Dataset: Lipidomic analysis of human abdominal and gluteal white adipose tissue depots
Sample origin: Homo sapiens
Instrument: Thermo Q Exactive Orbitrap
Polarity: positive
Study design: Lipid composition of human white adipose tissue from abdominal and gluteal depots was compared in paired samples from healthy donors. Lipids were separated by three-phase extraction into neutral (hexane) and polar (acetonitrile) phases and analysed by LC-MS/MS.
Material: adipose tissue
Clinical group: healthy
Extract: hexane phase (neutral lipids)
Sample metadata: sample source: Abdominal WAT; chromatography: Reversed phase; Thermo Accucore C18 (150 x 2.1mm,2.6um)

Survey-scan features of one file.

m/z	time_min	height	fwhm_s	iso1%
281.2116	9.35	5.0e4	19	-
391.8299	9.40	5.4e4	48	-
284.9105	9.40	5.3e4	77	-
536.1666	9.44	1.3e6	16	45
485.3612	9.44	2.4e5	19	-
554.4791	9.44	2.1e5	11	-
559.4343	9.44	1.6e5	11	-
782.6509	9.44	6.6e4	13	-
300.2174	9.44	6.5e4	51	-
463.3777	9.44	5.9e4	21	-
252.9976	9.44	4.8e4	29	-
468.3373	9.49	1.2e6	13	30
410.8569	9.49	1.2e5	288	-
370.1289	9.49	8.1e4	371	-
404.3012	9.49	6.9e4	168	-
615.4883	9.49	6.9e4	192	-
726.6244	9.49	6.8e4	88	-
503.4110	9.49	6.5e4	35	-
274.2743	9.49	5.9e4	29	-
363.1722	9.49	5.7e4	90	-
514.4099	9.49	5.6e4	35	-
607.3922	9.53	8.8e5	11	44
624.4189	9.53	5.2e5	11	-
493.3901	9.53	3.1e5	13	32
535.4008	9.53	2.6e5	13	-
416.3744	9.53	1.6e5	91	-
489.4286	9.53	8.1e4	11	-
514.8776	9.53	6.8e4	85	-
482.4574	9.53	6.4e4	11	-
363.2287	9.53	6.3e4	93	-
268.1993	9.53	6.2e4	189	-
368.2201	9.53	5.9e4	24	-
401.2181	9.53	5.8e4	48	-
872.7735	9.53	5.4e4	56	-
702.8648	9.53	5.2e4	35	-
285.2985	9.53	5.0e4	43	-
652.4501	9.58	4.8e5	11	45
629.3739	9.58	3.3e5	11	-
450.3588	9.58	7.8e4	101	-
660.4873	9.62	6.5e4	35	-
433.3658	9.62	5.5e4	27	-
460.3346	9.66	3.4e5	11	-
272.9449	9.66	8.4e4	234	-
746.5651	9.66	7.5e4	136	-
362.8664	9.66	5.7e4	24	-
386.8785	9.66	5.3e4	45	-
475.3107	9.66	5.3e4	61	-
505.4238	9.66	4.9e4	19	-
624.5212	9.71	1.1e5	24	-
766.6201	9.71	5.7e4	109	-
439.8727	9.75	6.6e4	77	-
510.3906	9.75	6.4e4	19	-
391.1080	9.75	6.0e4	51	-
696.5786	9.75	5.9e4	74	-
497.4251	9.75	5.1e4	40	-
539.4085	9.80	2.3e5	35	42
336.1292	9.80	1.0e5	226	-
562.4843	9.80	9.4e4	35	-
259.1909	9.80	6.6e4	85	-
363.3112	9.80	5.4e4	59	-
876.7305	9.80	4.5e4	19	-
341.2694	9.84	4.4e4	19	-
838.7485	9.89	7.2e4	168	-
409.2724	9.89	5.8e4	45	-
252.9976	9.89	5.3e4	24	-
580.4950	9.93	1.4e5	13	-
259.9161	9.93	6.5e4	141	-
522.5984	9.97	2.8e5	35	41
647.4238	9.97	1.6e5	19	44
601.4413	9.97	9.7e4	139	-
758.5718	9.97	8.5e4	38	-
479.2626	9.97	6.4e4	40	-
638.4724	9.97	5.8e4	43	-
611.5455	9.97	5.4e4	51	-
368.2204	9.97	5.3e4	19	-
768.6354	9.97	5.2e4	32	-
363.1725	9.97	4.9e4	24	-
385.2353	9.97	4.7e4	24	-
998.2906	10.02	4.9e5	11	97
552.4333	10.02	1.3e5	16	-
558.4723	10.02	6.8e4	24	-
280.2356	10.02	5.5e4	83	-
295.2125	10.02	4.9e4	48	-
328.9199	10.02	4.7e4	22	-
632.5278	10.07	1.5e5	11	-
495.8349	10.07	5.9e4	83	-
837.7384	10.07	5.7e4	45	-
453.3989	10.07	4.7e4	21	-
519.4397	10.11	1.9e5	46	30
905.7649	10.11	7.4e4	40	-
766.6201	10.11	5.8e4	16	-
594.4468	10.11	5.4e4	32	-
291.1955	10.15	5.3e4	117	-
531.4868	10.20	1.8e5	13	-
417.3466	10.20	6.8e4	53	-
509.5053	10.25	3.5e5	16	36
906.7759	10.25	1.1e5	272	-
866.7784	10.25	8.8e4	352	-
569.3990	10.25	7.0e4	11	-
880.7592	10.25	5.8e4	59	-
402.3584	10.25	4.6e4	19	-
521.3190	10.29	4.7e5	11	40
554.4281	10.29	1.8e5	27	-
514.4844	10.29	8.0e4	30	-
349.0606	10.29	7.7e4	165	-
514.8775	10.29	6.7e4	38	-
447.3839	10.33	2.1e5	142	28
900.8027	10.33	1.0e5	427	-
257.1364	10.33	6.8e4	53	-
342.8692	10.33	6.6e4	32	-
369.3522	10.38	1.0e6	13	27
518.4578	10.38	9.3e5	16	37
473.3997	10.38	8.2e5	16	32
357.1475	10.38	6.6e5	75	17
531.4418	10.38	5.8e5	21	34
371.1631	10.38	5.1e5	27	20
672.5433	10.38	3.0e5	13	48
343.1318	10.38	2.6e5	511	-
580.4948	10.38	2.4e5	8	-
385.1787	10.38	2.2e5	24	-
511.3558	10.38	1.4e5	16	-
736.6094	10.38	1.1e5	21	-
556.5304	10.38	1.1e5	11	-
504.4427	10.38	1.0e5	13	-
365.2781	10.38	9.1e4	11	-
659.2881	10.38	8.5e4	13	-
863.7536	10.38	8.3e4	285	-
497.4575	10.38	8.1e4	35	-
477.0974	10.38	7.7e4	27	-
469.3937	10.38	6.6e4	24	-
298.2462	10.38	5.9e4	48	-
546.8322	10.38	5.6e4	59	-
301.1415	10.42	6.6e5	216	-
335.1258	10.42	4.8e5	213	-
780.6357	10.42	4.3e5	24	54
662.5017	10.42	2.5e5	11	-
300.8958	10.42	2.5e5	749	34
585.4506	10.42	2.0e5	11	-
546.4882	10.42	1.7e5	11	-
368.8832	10.42	1.5e5	668	-
642.5318	10.42	1.3e5	21	-
290.8670	10.42	1.3e5	389	-
686.5573	10.42	1.1e5	13	-
916.7975	10.42	1.0e5	274	-
562.4839	10.42	9.8e4	13	-
629.5555	10.42	8.5e4	208	-
641.8387	10.42	8.4e4	165	-
668.5472	10.42	8.4e4	40	-
696.5788	10.42	8.3e4	19	-
415.1063	10.42	8.0e4	448	-
261.1115	10.42	7.9e4	237	-
294.2409	10.42	7.8e4	13	-
396.9075	10.42	7.2e4	186	-
532.8829	10.42	6.9e4	48	-
561.1106	10.42	6.3e4	77	-
494.3545	10.42	6.1e4	11	-
872.7735	10.42	5.9e4	40	-
554.5149	10.47	2.3e5	16	-
533.4551	10.47	2.2e5	19	-
576.4989	10.47	2.2e5	19	-
528.4992	10.47	1.4e5	45	-
514.3762	10.47	1.2e5	24	-
495.3822	10.47	9.1e4	13	-
429.2612	10.47	7.9e4	53	-
477.3928	10.47	7.3e4	13	-
251.0006	10.47	7.2e4	168	-
862.7880	10.47	6.4e4	13	-
774.2531	10.51	9.6e5	11	75
577.4441	10.51	6.4e5	11	44
561.4500	10.51	5.5e5	21	-
556.4939	10.51	5.1e5	13	36
492.8850	10.51	9.4e4	440	-
383.3155	10.56	1.4e5	16	-
358.8545	10.56	1.2e5	499	-
284.9104	10.56	6.9e4	62	-
680.4320	10.60	1.4e6	16	45
680.5278	10.60	1.3e6	13	49
736.5424	10.60	1.2e6	16	59
752.5377	10.60	1.1e6	19	66
731.4911	10.60	8.9e5	16	59
745.4917	10.60	8.4e5	16	52
680.4012	10.60	6.5e5	16	-
706.4934	10.60	5.7e5	13	63
563.4667	10.60	5.4e5	11	-
743.3924	10.60	4.2e5	11	-
680.5762	10.60	3.5e5	13	-
648.4277	10.60	3.1e5	13	-
1045.6502	10.60	2.3e5	19	97
792.6045	10.60	2.3e5	16	-
511.4733	10.60	1.4e5	43	-
721.5070	10.64	9.6e5	16	31
770.4150	10.64	5.6e5	11	57
821.4094	10.64	5.6e5	11	-
780.5329	10.64	3.1e5	16	-
668.6195	10.64	2.5e5	19	-
750.5212	10.64	2.4e5	19	65
754.6195	10.64	2.2e5	24	-
720.5128	10.64	1.9e5	13	-
708.5756	10.69	4.3e5	21	-
1075.7117	10.69	4.1e5	19	66
296.2304	10.69	1.3e5	40	-
388.2548	10.69	1.2e5	861	-
505.3532	10.69	1.2e5	62	-
299.2217	10.69	6.5e4	35	-
564.4991	10.73	7.0e5	11	-
835.5233	10.73	5.1e5	19	49
668.5459	10.73	1.1e5	32	-
547.4728	10.78	5.9e5	11	30
427.8471	10.78	9.7e4	316	-
479.2625	10.78	8.7e4	129	-
582.5099	10.82	1.0e6	13	37
587.4655	10.82	6.4e5	11	36
608.5259	10.82	6.3e5	19	44
637.4693	10.82	2.2e5	278	-
816.5696	10.82	1.6e5	389	51
629.4567	10.82	1.4e5	13	-
552.1979	10.82	7.6e4	123	-
502.4114	10.82	7.5e4	152	-
522.5251	10.87	2.3e5	11	-
533.4547	10.87	1.6e5	14	-
337.2740	10.87	8.3e4	24	-
424.2033	10.87	6.8e4	67	-
456.1413	10.87	6.8e4	126	-
328.3212	10.87	6.2e4	11	-
917.8003	10.87	5.8e4	13	-
505.3908	10.91	1.1e5	278	-
426.8423	10.91	9.2e4	155	-
284.8703	10.91	7.7e4	107	-
651.3364	10.91	6.6e4	67	-
461.3642	10.96	7.0e4	62	-
288.2537	10.96	6.7e4	75	-
786.6014	10.96	6.6e4	16	-
257.0998	10.96	5.9e4	16	-
550.2185	11.00	3.9e5	16	48
1072.3092	11.00	3.7e5	11	98
603.4604	11.00	1.7e5	22	-
634.5415	11.05	1.1e6	19	45
639.4969	11.05	5.5e5	19	-
598.5054	11.05	3.3e5	22	39
760.5852	11.05	9.3e4	24	-
390.3221	11.05	6.4e4	13	-
300.2172	11.05	6.2e4	54	-
557.4140	11.05	5.9e4	13	-
546.4557	11.09	5.1e5	13	-
540.3942	11.09	2.1e5	13	-
315.2535	11.09	7.5e4	78	-
527.9060	11.14	7.6e4	107	-
495.8348	11.14	7.6e4	67	-
371.3274	11.14	6.6e4	99	-
283.2270	11.14	6.2e4	104	-
429.8440	11.14	5.4e4	21	-
538.5203	11.18	5.8e5	13	38
560.5023	11.18	4.1e5	13	-
520.5097	11.18	2.0e5	11	-
550.4177	11.18	1.1e5	121	-
734.5700	11.18	9.4e4	19	-
601.4411	11.18	6.2e4	43	-
363.2937	11.18	6.1e4	72	-
682.3642	11.18	5.8e4	56	-
682.5629	11.18	5.5e4	24	-
553.4148	11.23	2.9e5	471	-
681.9974	11.23	8.7e4	174	-
765.6435	11.23	7.5e4	35	-
837.7379	11.23	6.2e4	11	-
563.8222	11.23	5.4e4	19	-
358.3683	11.27	1.5e5	399	-
608.5260	11.32	6.6e5	13	39
613.4813	11.32	4.0e5	13	-
624.5212	11.32	3.3e5	16	41
614.4841	11.32	3.2e5	142	-
629.4768	11.32	2.0e5	16	-
575.4660	11.32	1.0e5	29	-
794.6511	11.32	5.8e4	35	-
550.6296	11.40	1.0e5	64	-
932.7933	11.40	8.3e4	19	-
390.3227	11.40	6.0e4	13	-
370.2957	11.40	5.8e4	27	-
409.2724	11.40	5.7e4	43	-
441.8884	11.40	5.5e4	30	-
766.6204	11.40	5.3e4	19	-
710.5932	11.45	1.1e5	155	-
430.3770	11.45	9.2e4	51	-
736.6097	11.45	9.2e4	126	-
455.3142	11.45	8.3e4	150	-
894.8067	11.45	6.4e4	43	-
740.6397	11.45	6.1e4	13	-
768.6351	11.45	5.7e4	27	-
505.8923	11.45	4.9e4	21	-
686.5572	11.49	1.9e5	24	-
514.8776	11.49	6.7e4	91	-
658.5420	11.54	5.9e5	11	42
663.4960	11.54	3.5e5	11	-
596.5277	11.54	1.8e5	11	-
601.4813	11.54	1.4e5	13	-
586.5053	11.58	1.5e5	16	-
591.4608	11.58	1.1e5	19	-
385.1545	11.58	8.4e4	155	-
848.2734	11.63	6.8e5	13	85
375.8446	11.63	7.5e4	91	-
480.8415	11.67	5.6e4	19	-
483.3420	11.72	1.2e5	316	52
618.5677	11.72	1.2e5	14	-
334.8761	11.72	7.7e4	78	-
917.8012	11.72	5.7e4	29	-
497.4252	11.72	5.7e4	51	-
291.1955	11.72	5.3e4	24	-
880.7593	11.72	5.0e4	24	-
582.5943	11.76	1.4e6	14	40
575.4912	11.76	3.1e5	14	35
568.5788	11.76	1.8e5	11	-
290.8670	11.76	1.3e5	160	-
452.2345	11.76	8.0e4	86	-
522.8543	11.76	7.4e4	56	-
442.3021	11.81	1.0e5	174	-
415.1065	11.85	9.4e4	163	-
261.0928	11.85	6.3e4	48	-
561.1105	11.85	6.2e4	83	-
901.8065	11.85	5.5e4	35	-
270.3160	11.85	5.4e4	22	-
670.5622	11.90	1.7e5	43	-
372.0665	11.90	6.6e4	83	-
328.3214	11.90	6.6e4	53	-
719.8551	11.90	6.0e4	40	-
385.2352	11.90	5.7e4	40	-
1148.3279	11.94	3.4e5	8	-
1146.3285	11.94	3.3e5	11	-
675.5166	11.94	1.2e5	30	-
872.7726	11.94	5.7e4	30	-
252.0506	11.94	5.3e4	24	-
660.5577	11.99	4.8e5	19	43
634.5416	11.99	4.6e5	11	44
665.5132	11.99	2.8e5	19	41
639.4971	11.99	2.6e5	11	-
676.5294	11.99	1.7e5	11	-
340.2934	11.99	9.1e4	19	-
400.1821	11.99	7.1e4	96	-
598.4452	11.99	6.2e4	75	-
710.4742	12.03	7.5e5	11	50
605.4551	12.03	6.3e5	13	41
623.3692	12.03	3.1e5	11	-
633.4890	12.03	2.6e5	13	-
549.4882	12.03	2.4e5	13	-
657.4680	12.03	1.9e5	11	-
285.2428	12.03	1.7e5	19	-
504.3612	12.03	7.0e4	94	-
457.2733	12.03	6.9e4	131	-
612.5572	12.07	4.0e5	406	-
744.1708	12.07	3.3e5	16	66
311.2580	12.07	2.2e5	21	-
621.4504	12.07	1.3e5	40	-
702.5369	12.07	1.1e5	174	-
696.6504	12.07	1.0e5	11	-
725.6125	12.07	6.0e4	19	-
374.0636	12.07	5.6e4	72	-
406.2806	12.12	5.8e5	305	-
558.5105	12.12	5.3e5	13	-
579.4416	12.12	2.9e5	11	-
696.5774	12.12	1.3e5	46	-
623.4532	12.12	8.9e4	88	-
557.4143	12.12	6.5e4	43	-
404.3012	12.12	5.8e4	30	-
728.6058	12.16	7.7e4	21	-
642.4716	12.16	6.4e4	72	-
657.4870	12.21	9.2e5	11	40
664.5883	12.21	4.2e5	11	-
601.5235	12.21	3.7e5	32	37
437.3464	12.21	3.3e5	343	-
685.5203	12.21	2.8e5	11	-
619.5304	12.21	1.4e5	11	-
700.5753	12.21	1.4e5	43	-
684.5800	12.21	1.2e5	56	58
551.5522	12.21	8.3e4	11	-
564.4998	12.25	2.7e5	11	-
407.2842	12.25	1.5e5	230	-
352.2464	12.25	1.4e5	318	-
537.3573	12.25	8.1e4	80	-
682.3637	12.25	7.0e4	19	-
879.7480	12.25	7.0e4	21	-
288.2536	12.25	6.5e4	19	-
638.5722	12.30	8.3e5	21	44
313.2740	12.30	6.8e5	29	18
575.5043	12.30	4.9e5	13	37
659.5058	12.30	4.7e5	13	-
337.2739	12.30	4.3e5	16	-
683.4845	12.30	3.1e5	13	-
569.4553	12.30	1.8e5	11	-
689.5329	12.30	1.4e5	24	-
700.4747	12.30	1.1e5	11	-
263.2374	12.30	9.7e4	193	-
704.0106	12.30	8.3e4	96	-
429.2611	12.30	8.2e4	112	-
252.9975	12.30	7.4e4	104	-
647.3845	12.30	6.2e4	24	-
600.5211	12.34	7.8e5	32	-
605.4768	12.34	5.1e5	29	41
574.5416	12.34	1.8e5	13	-
392.2655	12.34	1.2e5	203	-
571.4616	12.34	9.3e4	126	-
671.4869	12.39	3.1e5	11	-
934.8089	12.39	2.7e5	11	72
